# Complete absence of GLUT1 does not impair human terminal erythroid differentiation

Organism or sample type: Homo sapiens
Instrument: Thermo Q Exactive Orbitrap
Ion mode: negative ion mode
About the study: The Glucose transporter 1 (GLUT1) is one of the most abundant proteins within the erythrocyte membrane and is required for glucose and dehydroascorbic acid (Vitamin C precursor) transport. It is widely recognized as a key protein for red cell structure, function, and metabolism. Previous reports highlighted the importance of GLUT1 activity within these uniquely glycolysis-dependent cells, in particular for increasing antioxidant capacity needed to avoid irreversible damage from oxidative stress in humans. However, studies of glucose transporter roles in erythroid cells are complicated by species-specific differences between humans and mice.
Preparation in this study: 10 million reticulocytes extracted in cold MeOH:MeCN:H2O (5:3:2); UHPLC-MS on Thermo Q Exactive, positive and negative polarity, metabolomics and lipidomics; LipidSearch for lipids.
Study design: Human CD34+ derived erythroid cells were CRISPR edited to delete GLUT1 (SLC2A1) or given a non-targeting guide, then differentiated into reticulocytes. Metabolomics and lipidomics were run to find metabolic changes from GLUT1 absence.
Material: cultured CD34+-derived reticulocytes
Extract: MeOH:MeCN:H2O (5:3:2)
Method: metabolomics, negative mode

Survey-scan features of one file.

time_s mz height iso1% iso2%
148 687.5783 3.1e5 56 16
148 764.5234 2.6e5 51 -
148 443.2419 2.3e5 27 40
148 347.2589 1.5e5 23 -
148 171.1015 1.4e5 9 -
148 327.2328 1.2e5 24 -
149 559.3456 2.1e5 40 8
149 577.3563 1.6e5 39 -
149 613.3330 9.1e4 41 37
150 157.0858 7.6e4 - -
150 887.5650 1.6e5 51 17
151 385.3071 1.0e5 19 -
151 371.2913 9.3e4 23 -
152 83.0234 1.2e5 - -
153 303.2327 1.3e6 21 2
154 227.2011 2.6e6 16 1
154 557.4967 1.5e5 42 -
155 329.2485 9.3e4 28 -
157 253.2170 4.8e5 18 -
157 507.3475 2.9e5 37 -
158 91.0204 1.2e5 - -
159 311.2955 1.2e5 23 -
159 239.0592 2.3e6 2 11
159 223.0277 1.7e6 3 10
159 279.2327 1.6e6 19 2
159 313.0784 7.3e5 - -
159 91.0204 3.2e5 - -
159 240.0580 3.1e5 9 6
159 224.0272 2.2e5 8 8
159 297.0469 1.6e5 - -
159 314.0774 1.3e5 - -
159 315.0750 9.9e4 - -
159 571.1112 8.6e4 51 50
159 149.0082 8.1e4 - -
160 329.2485 1.1e5 21 -
160 747.5181 9.3e4 56 -
161 452.2782 1.1e5 - -
164 241.2168 1.3e6 16 1
164 762.5078 1.5e5 - -
164 568.3616 1.0e5 - -
